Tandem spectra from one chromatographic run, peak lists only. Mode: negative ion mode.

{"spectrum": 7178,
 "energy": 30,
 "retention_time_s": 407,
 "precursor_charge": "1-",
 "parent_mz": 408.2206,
 "peak_list": {"79.958": 52,"124.007": 56,"175.116": 269,"176.118": 128,"408.220": 10000}}

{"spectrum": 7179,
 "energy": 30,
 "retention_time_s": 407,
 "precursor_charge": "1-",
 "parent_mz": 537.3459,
 "peak_list": {"80.965": 3145,"100.933": 1748,"129.128": 1181,"213.095": 3513,"217.089": 3298,"281.052": 3499,"351.254": 4189,"415.196": 1735,"434.268": 2827,"435.262": 10000}}

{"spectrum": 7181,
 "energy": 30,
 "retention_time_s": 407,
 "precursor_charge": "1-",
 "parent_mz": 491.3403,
 "peak_list": {"433.261": 10000,"434.264": 428}}

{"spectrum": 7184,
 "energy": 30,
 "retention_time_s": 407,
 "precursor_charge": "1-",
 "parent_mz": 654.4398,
 "peak_list": {"100.933": 530,"116.928": 10000,"283.243": 460,"355.320": 893,"398.364": 782,"410.363": 544,"608.568": 787,"616.204": 804,"618.203": 1958,"619.201": 543}}

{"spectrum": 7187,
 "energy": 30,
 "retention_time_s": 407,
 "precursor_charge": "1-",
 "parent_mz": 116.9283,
 "peak_list": {"99.926": 159,"116.928": 10000}}

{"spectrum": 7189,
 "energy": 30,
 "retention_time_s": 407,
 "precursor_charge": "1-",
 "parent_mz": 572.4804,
 "peak_list": {"80.965": 4119,"84.045": 1794,"112.937": 1003,"116.929": 2987,"117.928": 1150,"297.278": 973,"314.270": 3409,"328.284": 10000,"342.299": 1874,"554.446": 906}}

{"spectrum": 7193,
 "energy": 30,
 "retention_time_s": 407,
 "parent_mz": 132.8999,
 "peak_list": {"100.933": 2126,"115.920": 10000,"132.901": 905}}

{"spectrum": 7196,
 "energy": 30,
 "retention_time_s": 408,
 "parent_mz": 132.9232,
 "peak_list": {"100.933": 2070,"115.920": 10000,"132.923": 4260}}

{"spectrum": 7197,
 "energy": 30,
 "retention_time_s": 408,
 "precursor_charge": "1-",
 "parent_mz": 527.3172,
 "peak_list": {"80.965": 301,"100.933": 544,"433.262": 10000,"434.268": 397}}

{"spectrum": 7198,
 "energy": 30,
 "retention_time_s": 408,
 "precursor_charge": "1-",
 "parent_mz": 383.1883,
 "peak_list": {"86.937": 2213,"100.933": 5547,"101.933": 2130,"102.931": 2371,"116.928": 9229,"117.928": 8203,"118.926": 9600,"323.191": 3435,"341.201": 10000,"367.180": 2172}}

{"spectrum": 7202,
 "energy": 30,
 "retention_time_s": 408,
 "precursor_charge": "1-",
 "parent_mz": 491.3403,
 "peak_list": {"434.264": 2080,"435.261": 10000,"436.263": 311}}

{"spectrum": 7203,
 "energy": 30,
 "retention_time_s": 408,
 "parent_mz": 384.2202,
 "peak_list": {"84.939": 2364,"85.939": 1097,"99.926": 753,"100.933": 2349,"101.934": 1336,"116.928": 10000,"117.928": 5447,"322.190": 1952,"340.201": 5910,"366.181": 1225}}

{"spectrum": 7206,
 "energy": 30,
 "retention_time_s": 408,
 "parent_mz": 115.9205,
 "peak_list": {"99.926": 283,"115.920": 10000}}

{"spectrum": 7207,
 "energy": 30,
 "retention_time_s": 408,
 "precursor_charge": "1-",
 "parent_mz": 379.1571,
 "peak_list": {"99.926": 3918,"101.924": 3789,"114.934": 10000,"116.928": 8174,"117.928": 7749,"118.926": 7671,"319.156": 3840,"337.169": 4556,"345.138": 3428,"363.146": 5679}}

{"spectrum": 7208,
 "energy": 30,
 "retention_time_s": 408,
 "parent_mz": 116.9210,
 "peak_list": {"99.926": 10000}}

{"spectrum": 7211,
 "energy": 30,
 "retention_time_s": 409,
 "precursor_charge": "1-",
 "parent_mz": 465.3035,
 "peak_list": {"96.960": 747,"465.303": 10000}}

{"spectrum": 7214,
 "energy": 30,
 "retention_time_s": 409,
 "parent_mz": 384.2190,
 "peak_list": {"84.939": 2265,"85.939": 1096,"99.926": 701,"100.933": 2346,"101.934": 1346,"116.928": 10000,"117.928": 5331,"322.191": 1906,"340.201": 5503,"366.180": 1149}}

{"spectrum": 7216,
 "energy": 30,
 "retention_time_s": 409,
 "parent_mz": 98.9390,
 "peak_list": {"97.931": 96,"98.939": 10000}}

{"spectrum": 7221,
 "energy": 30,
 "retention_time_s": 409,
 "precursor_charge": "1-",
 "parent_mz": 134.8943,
 "peak_list": {"117.918": 201,"134.894": 10000}}

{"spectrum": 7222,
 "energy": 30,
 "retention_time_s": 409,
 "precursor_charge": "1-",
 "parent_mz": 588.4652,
 "peak_list": {"255.234": 52,"336.220": 756,"350.236": 485,"364.251": 116,"509.387": 68,"588.465": 10000}}

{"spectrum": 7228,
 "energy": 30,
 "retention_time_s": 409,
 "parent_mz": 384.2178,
 "peak_list": {"84.939": 2431,"85.939": 1262,"99.926": 745,"100.933": 2537,"101.933": 1413,"116.928": 10000,"117.928": 5237,"322.190": 2252,"340.201": 6252,"366.179": 1244}}

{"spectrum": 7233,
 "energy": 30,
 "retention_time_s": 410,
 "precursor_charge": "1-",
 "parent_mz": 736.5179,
 "peak_list": {"116.928": 54,"128.010": 52,"200.858": 56,"279.232": 65,"736.516": 10000}}

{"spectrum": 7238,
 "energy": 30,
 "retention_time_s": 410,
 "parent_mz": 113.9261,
 "peak_list": {"97.931": 289,"113.926": 10000}}

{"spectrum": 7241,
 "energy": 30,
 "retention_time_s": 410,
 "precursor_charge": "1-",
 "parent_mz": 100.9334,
 "peak_list": {"99.926": 105,"100.933": 10000}}

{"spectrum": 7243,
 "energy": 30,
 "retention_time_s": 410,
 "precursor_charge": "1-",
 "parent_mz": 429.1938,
 "peak_list": {"100.933": 10000,"116.928": 371,"154.944": 305,"172.954": 809}}

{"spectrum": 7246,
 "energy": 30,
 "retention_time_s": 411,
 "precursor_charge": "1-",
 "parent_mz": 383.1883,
 "peak_list": {"84.939": 2384,"86.937": 2335,"100.933": 4238,"102.932": 2393,"116.928": 9561,"117.928": 8979,"118.926": 9287,"323.191": 3699,"341.201": 10000,"367.181": 2520}}

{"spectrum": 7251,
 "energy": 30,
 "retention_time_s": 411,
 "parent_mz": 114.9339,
 "peak_list": {"97.931": 151,"99.926": 912,"114.934": 10000}}

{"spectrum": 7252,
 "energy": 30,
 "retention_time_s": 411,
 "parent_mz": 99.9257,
 "peak_list": {"83.931": 182,"99.926": 10000}}

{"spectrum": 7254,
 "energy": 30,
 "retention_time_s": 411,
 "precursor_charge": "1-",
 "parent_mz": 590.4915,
 "peak_list": {"116.929": 2579,"255.234": 2787,"256.236": 2636,"275.041": 2666,"338.220": 2485,"510.387": 3010,"517.194": 7476,"534.192": 7437,"554.514": 3769,"573.255": 10000}}

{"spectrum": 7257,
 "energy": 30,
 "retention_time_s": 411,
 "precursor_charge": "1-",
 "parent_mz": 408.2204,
 "peak_list": {"79.957": 110,"408.220": 10000}}

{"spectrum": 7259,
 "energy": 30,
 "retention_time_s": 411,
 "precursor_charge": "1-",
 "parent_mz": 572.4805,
 "peak_list": {"80.965": 9922,"100.933": 10000,"112.937": 6035,"116.928": 9741,"279.233": 6807,"394.178": 8096,"495.254": 4785,"520.650": 3667,"539.246": 5020,"557.249": 5254}}

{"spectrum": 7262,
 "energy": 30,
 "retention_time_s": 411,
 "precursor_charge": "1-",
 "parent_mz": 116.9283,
 "peak_list": {"99.926": 157,"116.928": 10000}}

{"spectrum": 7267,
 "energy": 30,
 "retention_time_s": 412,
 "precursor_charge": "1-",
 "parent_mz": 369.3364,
 "peak_list": {"323.331": 1241,"369.336": 10000}}

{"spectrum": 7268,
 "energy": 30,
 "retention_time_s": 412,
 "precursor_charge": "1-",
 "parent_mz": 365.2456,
 "peak_list": {"80.965": 10000,"96.961": 7235,"167.162": 7039,"170.183": 7044,"260.078": 8042}}

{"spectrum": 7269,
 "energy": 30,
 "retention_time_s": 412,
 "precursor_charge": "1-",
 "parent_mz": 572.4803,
 "peak_list": {"80.965": 10000,"100.933": 7051,"112.938": 4695,"116.928": 6968,"279.233": 4536,"363.161": 3494,"394.179": 3823,"495.254": 5010,"513.268": 4336,"557.255": 4868}}

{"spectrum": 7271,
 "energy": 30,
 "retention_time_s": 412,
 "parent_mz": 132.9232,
 "peak_list": {"100.933": 2217,"115.920": 10000,"132.923": 4175}}

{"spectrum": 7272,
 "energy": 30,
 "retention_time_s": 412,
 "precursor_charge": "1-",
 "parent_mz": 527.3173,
 "peak_list": {"80.965": 438,"100.934": 1661,"101.933": 364,"198.864": 4258,"433.262": 10000,"527.317": 1091}}

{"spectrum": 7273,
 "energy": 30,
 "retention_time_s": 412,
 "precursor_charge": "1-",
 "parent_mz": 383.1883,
 "peak_list": {"84.939": 2130,"100.933": 4351,"101.933": 2795,"102.931": 2104,"116.928": 8735,"117.928": 8506,"118.926": 9888,"323.191": 3320,"341.201": 10000,"367.181": 2581}}

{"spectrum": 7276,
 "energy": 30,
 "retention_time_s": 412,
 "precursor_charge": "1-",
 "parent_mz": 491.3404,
 "peak_list": {"433.261": 10000,"434.264": 470}}

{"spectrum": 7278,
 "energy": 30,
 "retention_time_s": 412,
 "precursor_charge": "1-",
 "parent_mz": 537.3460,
 "peak_list": {"80.965": 1108,"213.095": 1368,"217.090": 869,"237.221": 1000,"280.265": 2617,"281.051": 1478,"281.267": 2493,"351.252": 1304,"433.260": 2301,"434.263": 10000}}

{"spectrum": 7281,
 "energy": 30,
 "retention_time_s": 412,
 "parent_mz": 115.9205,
 "peak_list": {"99.926": 241,"115.920": 10000}}

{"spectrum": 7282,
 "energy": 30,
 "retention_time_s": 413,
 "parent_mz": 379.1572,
 "peak_list": {"99.926": 472,"100.933": 398,"116.928": 1149,"275.150": 944,"333.228": 10000,"335.167": 366,"379.157": 2289}}

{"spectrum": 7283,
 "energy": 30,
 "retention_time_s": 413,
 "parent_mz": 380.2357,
 "peak_list": {"116.928": 837,"117.928": 461,"130.087": 312,"276.152": 721,"333.228": 983,"334.230": 10000,"335.227": 321,"336.170": 368}}

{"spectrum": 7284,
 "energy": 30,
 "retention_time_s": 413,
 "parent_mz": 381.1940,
 "peak_list": {"82.944": 511,"98.939": 498,"114.934": 2445,"276.151": 499,"277.148": 974,"333.228": 557,"334.230": 3079,"335.227": 10000,"337.208": 888,"381.197": 6104}}

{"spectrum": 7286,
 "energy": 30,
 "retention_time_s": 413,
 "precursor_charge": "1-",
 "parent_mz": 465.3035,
 "peak_list": {"96.960": 761,"465.303": 10000}}

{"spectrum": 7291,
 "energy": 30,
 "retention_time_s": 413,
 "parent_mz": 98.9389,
 "peak_list": {"97.931": 100,"98.939": 10000}}

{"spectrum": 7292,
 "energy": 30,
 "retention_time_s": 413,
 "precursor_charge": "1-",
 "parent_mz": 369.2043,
 "peak_list": {"323.331": 10000}}

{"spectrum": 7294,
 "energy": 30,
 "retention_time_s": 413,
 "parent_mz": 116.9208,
 "peak_list": {"99.926": 10000}}

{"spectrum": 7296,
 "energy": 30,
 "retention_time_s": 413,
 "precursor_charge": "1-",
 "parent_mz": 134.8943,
 "peak_list": {"117.918": 74,"134.894": 10000}}

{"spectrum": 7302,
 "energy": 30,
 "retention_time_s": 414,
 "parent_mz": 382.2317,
 "peak_list": {"84.939": 456,"100.933": 548,"116.928": 2252,"277.148": 500,"278.150": 717,"321.186": 379,"334.231": 624,"335.228": 1704,"336.229": 10000,"339.197": 763}}

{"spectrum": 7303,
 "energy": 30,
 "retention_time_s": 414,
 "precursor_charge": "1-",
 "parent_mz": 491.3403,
 "peak_list": {"434.264": 2053,"435.261": 10000,"436.262": 306}}

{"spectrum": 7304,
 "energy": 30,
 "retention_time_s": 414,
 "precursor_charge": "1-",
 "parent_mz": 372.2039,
 "peak_list": {"127.206": 10000}}

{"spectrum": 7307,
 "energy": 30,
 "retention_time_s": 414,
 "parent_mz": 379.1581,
 "peak_list": {"275.150": 860,"333.228": 10000}}

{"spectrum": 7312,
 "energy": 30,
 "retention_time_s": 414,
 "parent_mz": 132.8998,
 "peak_list": {"100.933": 2316,"115.920": 10000,"116.920": 401,"132.900": 1641}}

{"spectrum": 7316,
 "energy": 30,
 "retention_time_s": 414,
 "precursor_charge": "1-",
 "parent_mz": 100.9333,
 "peak_list": {"99.926": 114,"100.933": 10000}}

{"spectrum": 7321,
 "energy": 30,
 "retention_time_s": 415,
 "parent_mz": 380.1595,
 "peak_list": {"275.150": 1168,"276.151": 798,"333.228": 7114,"334.230": 10000}}

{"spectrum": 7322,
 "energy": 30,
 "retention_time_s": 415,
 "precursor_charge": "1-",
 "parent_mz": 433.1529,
 "peak_list": {"303.012": 732,"320.021": 688,"321.020": 1890,"359.079": 727,"360.080": 3177,"377.083": 2493,"390.165": 960,"401.125": 980,"415.141": 664,"416.144": 10000}}

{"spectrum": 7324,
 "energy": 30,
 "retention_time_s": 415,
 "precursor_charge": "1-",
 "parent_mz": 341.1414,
 "peak_list": {"75.009": 621,"81.945": 387,"84.938": 1168,"100.934": 1173,"116.928": 4844,"292.848": 582,"297.154": 2191,"341.141": 10000}}

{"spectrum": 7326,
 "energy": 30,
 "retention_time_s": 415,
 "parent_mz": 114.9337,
 "peak_list": {"97.931": 149,"99.926": 2007,"114.934": 10000}}

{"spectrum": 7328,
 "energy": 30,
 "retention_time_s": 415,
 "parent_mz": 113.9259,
 "peak_list": {"44.998": 57,"97.931": 243,"113.926": 10000}}

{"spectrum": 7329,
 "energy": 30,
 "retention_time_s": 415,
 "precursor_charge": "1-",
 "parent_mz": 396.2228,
 "peak_list": {"61.988": 10000,"136.117": 856,"147.121": 771,"364.732": 854,"396.218": 1289}}

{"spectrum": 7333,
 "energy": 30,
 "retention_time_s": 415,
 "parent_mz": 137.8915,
 "peak_list": {"130.903": 58,"137.891": 10000}}

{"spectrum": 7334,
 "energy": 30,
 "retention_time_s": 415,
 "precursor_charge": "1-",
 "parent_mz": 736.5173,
 "peak_list": {"116.928": 165,"200.858": 359,"279.233": 69,"736.517": 10000}}

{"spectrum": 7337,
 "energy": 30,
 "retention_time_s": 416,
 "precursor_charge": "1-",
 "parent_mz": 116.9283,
 "peak_list": {"99.926": 180,"116.929": 10000}}

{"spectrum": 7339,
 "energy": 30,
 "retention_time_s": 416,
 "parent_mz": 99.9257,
 "peak_list": {"83.931": 248,"99.926": 10000}}

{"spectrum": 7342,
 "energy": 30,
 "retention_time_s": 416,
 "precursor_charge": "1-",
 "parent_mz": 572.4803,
 "peak_list": {"73.901": 4837,"80.965": 6173,"100.934": 6547,"125.874": 10000,"192.817": 4970,"244.092": 4946,"297.278": 9100,"348.999": 5073,"505.595": 5314}}

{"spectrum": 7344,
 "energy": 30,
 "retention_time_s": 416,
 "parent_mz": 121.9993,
 "peak_list": {"41.999": 10000,"121.999": 6523}}

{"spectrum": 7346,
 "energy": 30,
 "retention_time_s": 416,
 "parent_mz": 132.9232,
 "peak_list": {"100.933": 2236,"115.920": 10000,"132.923": 4302}}

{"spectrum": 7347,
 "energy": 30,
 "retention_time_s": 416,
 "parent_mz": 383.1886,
 "peak_list": {"84.938": 587,"99.926": 300,"100.933": 839,"116.928": 3577,"321.189": 568,"336.229": 707,"337.228": 582,"339.199": 1575,"365.178": 314,"383.188": 10000}}

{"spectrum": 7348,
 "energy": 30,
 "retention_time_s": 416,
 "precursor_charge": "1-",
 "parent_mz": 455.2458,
 "peak_list": {"100.933": 10000}}

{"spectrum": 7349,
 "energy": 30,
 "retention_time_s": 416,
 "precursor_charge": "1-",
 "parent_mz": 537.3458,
 "peak_list": {"80.965": 1008,"213.095": 1477,"217.090": 1104,"260.825": 603,"281.051": 1726,"351.253": 1820,"434.263": 2052,"435.260": 10000}}

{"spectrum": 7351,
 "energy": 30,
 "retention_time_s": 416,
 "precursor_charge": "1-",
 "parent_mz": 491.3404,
 "peak_list": {"434.264": 2039,"435.261": 10000}}

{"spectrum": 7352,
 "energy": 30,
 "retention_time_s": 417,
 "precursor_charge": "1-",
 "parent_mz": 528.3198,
 "peak_list": {"90.990": 392,"100.934": 646,"116.928": 515,"200.859": 1179,"267.046": 467,"343.151": 429,"433.262": 4224,"434.264": 10000,"437.652": 504}}

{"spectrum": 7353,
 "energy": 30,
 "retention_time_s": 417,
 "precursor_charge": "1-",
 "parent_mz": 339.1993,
 "peak_list": {"163.113": 128,"222.169": 74,"339.198": 10000}}

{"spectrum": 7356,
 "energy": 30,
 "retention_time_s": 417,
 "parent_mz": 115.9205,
 "peak_list": {"99.926": 241,"115.920": 10000}}

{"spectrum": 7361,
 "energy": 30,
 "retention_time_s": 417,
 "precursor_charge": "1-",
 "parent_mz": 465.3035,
 "peak_list": {"96.960": 804,"465.303": 10000}}

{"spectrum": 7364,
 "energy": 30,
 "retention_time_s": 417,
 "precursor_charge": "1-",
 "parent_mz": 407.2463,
 "peak_list": {"349.168": 10000,"391.215": 2299}}

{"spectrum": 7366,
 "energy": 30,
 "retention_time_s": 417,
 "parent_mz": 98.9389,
 "peak_list": {"97.931": 99,"98.907": 52,"98.939": 10000}}

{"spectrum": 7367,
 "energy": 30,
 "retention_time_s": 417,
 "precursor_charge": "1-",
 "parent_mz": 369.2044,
 "peak_list": {"323.331": 10000}}

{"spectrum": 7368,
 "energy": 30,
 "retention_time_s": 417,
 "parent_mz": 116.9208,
 "peak_list": {"99.926": 10000}}

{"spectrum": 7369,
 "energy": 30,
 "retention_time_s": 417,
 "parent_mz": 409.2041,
 "peak_list": {"84.938": 740,"100.933": 836,"116.928": 3047,"152.996": 895,"350.169": 1532,"351.167": 3340,"365.216": 1177,"391.200": 673,"393.215": 646,"409.207": 10000}}

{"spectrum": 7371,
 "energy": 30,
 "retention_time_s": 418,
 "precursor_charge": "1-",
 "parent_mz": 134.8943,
 "peak_list": {"117.918": 70,"134.894": 10000}}

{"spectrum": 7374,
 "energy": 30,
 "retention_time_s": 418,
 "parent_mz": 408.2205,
 "peak_list": {"116.928": 227,"349.168": 2544,"350.169": 5640,"391.214": 444,"392.216": 1232,"408.221": 10000}}

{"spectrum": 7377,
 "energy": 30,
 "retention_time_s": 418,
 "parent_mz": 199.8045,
 "peak_list": {"74.963": 240,"99.926": 2034,"162.839": 4565,"164.836": 4668,"199.805": 10000}}

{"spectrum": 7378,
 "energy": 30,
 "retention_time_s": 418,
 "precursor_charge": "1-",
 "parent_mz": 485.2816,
 "peak_list": {"53.921": 383,"100.933": 98,"102.063": 75,"485.282": 10000}}

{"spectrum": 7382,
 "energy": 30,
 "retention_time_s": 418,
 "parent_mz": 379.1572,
 "peak_list": {"99.926": 315,"100.934": 322,"116.928": 933,"275.150": 1038,"333.228": 10000,"379.157": 1326}}

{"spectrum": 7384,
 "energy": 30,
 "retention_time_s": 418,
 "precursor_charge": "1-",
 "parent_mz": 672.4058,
 "peak_list": {"116.928": 10000,"134.894": 2710,"255.234": 579,"281.246": 479,"389.268": 535,"407.278": 1191,"408.281": 551,"482.124": 397,"626.570": 1455,"672.405": 485}}

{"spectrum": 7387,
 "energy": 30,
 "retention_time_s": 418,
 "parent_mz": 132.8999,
 "peak_list": {"100.933": 2273,"115.920": 10000,"132.900": 1976}}

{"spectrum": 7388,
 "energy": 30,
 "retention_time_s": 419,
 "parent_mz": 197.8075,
 "peak_list": {"160.842": 2422,"162.839": 6904,"197.808": 10000}}

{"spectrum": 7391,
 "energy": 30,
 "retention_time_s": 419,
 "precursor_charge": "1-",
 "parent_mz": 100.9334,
 "peak_list": {"99.926": 106,"100.933": 10000}}

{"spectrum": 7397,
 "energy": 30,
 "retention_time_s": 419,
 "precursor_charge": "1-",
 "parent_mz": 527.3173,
 "peak_list": {"87.926": 412,"100.934": 456,"200.860": 1072,"433.262": 4695,"434.265": 10000,"437.653": 980}}

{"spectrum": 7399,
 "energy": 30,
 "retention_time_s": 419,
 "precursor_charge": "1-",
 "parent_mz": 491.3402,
 "peak_list": {"297.280": 396,"434.263": 355,"435.262": 4260,"436.263": 10000,"437.263": 326}}

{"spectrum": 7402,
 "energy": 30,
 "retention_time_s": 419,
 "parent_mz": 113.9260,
 "peak_list": {"44.998": 74,"97.931": 302,"113.926": 10000}}

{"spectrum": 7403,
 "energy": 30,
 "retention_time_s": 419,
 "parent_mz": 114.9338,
 "peak_list": {"41.998": 75,"71.014": 58,"97.931": 149,"99.926": 1908,"114.934": 10000}}

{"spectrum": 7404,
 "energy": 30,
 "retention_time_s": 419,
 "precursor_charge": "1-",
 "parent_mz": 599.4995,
 "peak_list": {"116.928": 1820,"242.077": 1654,"255.234": 1271,"267.233": 1562,"298.273": 2404,"310.277": 1934,"345.092": 1278,"552.498": 1538,"553.501": 10000,"554.516": 5898}}

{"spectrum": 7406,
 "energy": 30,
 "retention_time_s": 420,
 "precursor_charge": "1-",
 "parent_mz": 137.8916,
 "peak_list": {"136.891": 445,"137.864": 50,"137.869": 53,"137.891": 10000,"137.920": 73,"138.019": 74}}

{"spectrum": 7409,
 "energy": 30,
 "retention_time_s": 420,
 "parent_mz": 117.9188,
 "peak_list": {"99.926": 818,"100.926": 685,"101.924": 267,"117.919": 10000}}

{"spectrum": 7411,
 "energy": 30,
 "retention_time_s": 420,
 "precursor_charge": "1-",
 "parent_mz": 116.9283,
 "peak_list": {"99.926": 180,"116.929": 10000}}

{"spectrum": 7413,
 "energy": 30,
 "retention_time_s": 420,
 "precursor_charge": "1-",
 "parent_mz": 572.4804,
 "peak_list": {"80.965": 4292,"100.934": 10000,"101.933": 2505,"112.937": 2563,"128.010": 8823,"144.923": 5000,"262.034": 2449,"279.234": 2952,"517.191": 2954,"518.198": 5576}}

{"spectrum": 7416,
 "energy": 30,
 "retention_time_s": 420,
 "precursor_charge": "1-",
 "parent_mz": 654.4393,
 "peak_list": {"116.928": 10000,"608.565": 306,"618.203": 361}}

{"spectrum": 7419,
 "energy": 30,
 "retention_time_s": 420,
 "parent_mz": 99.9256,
 "peak_list": {"83.931": 240,"99.926": 10000}}

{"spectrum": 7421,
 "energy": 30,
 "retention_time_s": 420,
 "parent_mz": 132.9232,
 "peak_list": {"100.933": 2283,"115.920": 10000,"132.923": 4280}}

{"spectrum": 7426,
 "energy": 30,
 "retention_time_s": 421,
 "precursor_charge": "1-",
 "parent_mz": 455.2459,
 "peak_list": {"100.933": 10000}}

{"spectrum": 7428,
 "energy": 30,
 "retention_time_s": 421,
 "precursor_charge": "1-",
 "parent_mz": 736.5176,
 "peak_list": {"116.928": 146,"200.858": 401,"355.320": 63,"380.316": 331,"687.547": 66,"736.517": 10000}}

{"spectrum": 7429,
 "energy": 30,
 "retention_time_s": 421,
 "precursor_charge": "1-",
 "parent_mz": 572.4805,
 "peak_list": {"80.965": 3530,"100.934": 10000,"127.870": 3660,"128.010": 8623,"144.924": 3455,"147.858": 2966,"279.233": 3081,"293.209": 2764,"330.310": 2766,"518.196": 4473}}

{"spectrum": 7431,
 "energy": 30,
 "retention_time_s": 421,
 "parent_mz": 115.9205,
 "peak_list": {"99.926": 254,"115.920": 10000}}

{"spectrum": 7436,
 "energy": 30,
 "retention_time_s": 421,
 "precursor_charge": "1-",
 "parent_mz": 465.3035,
 "peak_list": {"96.960": 717,"465.303": 10000}}

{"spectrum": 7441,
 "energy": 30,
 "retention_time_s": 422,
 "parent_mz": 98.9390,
 "peak_list": {"97.931": 122,"98.939": 10000}}

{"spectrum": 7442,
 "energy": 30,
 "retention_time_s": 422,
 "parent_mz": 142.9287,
 "peak_list": {"98.939": 10000}}

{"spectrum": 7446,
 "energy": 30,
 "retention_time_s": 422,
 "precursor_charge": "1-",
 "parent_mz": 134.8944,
 "peak_list": {"117.918": 67,"134.894": 10000}}

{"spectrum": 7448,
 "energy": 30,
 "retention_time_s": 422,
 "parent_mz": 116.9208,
 "peak_list": {"99.926": 10000}}

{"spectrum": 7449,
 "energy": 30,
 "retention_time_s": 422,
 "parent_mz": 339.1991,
 "peak_list": {"82.936": 75,"163.112": 118,"282.750": 84,"339.198": 10000}}

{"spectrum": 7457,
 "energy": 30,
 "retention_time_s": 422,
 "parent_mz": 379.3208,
 "peak_list": {"99.926": 441,"100.933": 393,"116.071": 565,"116.928": 895,"275.150": 748,"333.228": 8442,"333.308": 1302,"334.228": 356,"379.320": 10000}}

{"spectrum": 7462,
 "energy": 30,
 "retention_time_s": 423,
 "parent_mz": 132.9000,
 "peak_list": {"100.933": 2412,"115.920": 10000,"132.900": 2246}}

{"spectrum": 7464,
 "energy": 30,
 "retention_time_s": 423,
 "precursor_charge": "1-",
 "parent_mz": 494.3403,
 "peak_list": {"434.262": 316,"435.262": 4431,"436.263": 10000,"437.263": 319,"494.347": 751}}

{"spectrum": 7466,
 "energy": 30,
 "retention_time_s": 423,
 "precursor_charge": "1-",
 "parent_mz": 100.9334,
 "peak_list": {"99.926": 90,"100.933": 10000}}

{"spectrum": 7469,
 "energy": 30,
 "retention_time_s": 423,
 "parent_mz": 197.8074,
 "peak_list": {"83.092": 243,"160.842": 2371,"162.839": 6392,"197.808": 10000}}

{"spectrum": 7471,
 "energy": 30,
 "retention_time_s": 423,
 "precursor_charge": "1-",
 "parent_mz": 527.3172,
 "peak_list": {"100.934": 757,"433.262": 10000,"434.266": 450,"437.652": 549,"527.319": 1137}}

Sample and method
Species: Mus musculus
Mass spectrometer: Thermo Orbitrap Exploris 120
Treatment: saline control (gavage)
Strain: C57BL/6J
Material: ileal contents
Extract: 80% methanol-water
Dose: 0 mg/kg
Time: 8 weeks
Study: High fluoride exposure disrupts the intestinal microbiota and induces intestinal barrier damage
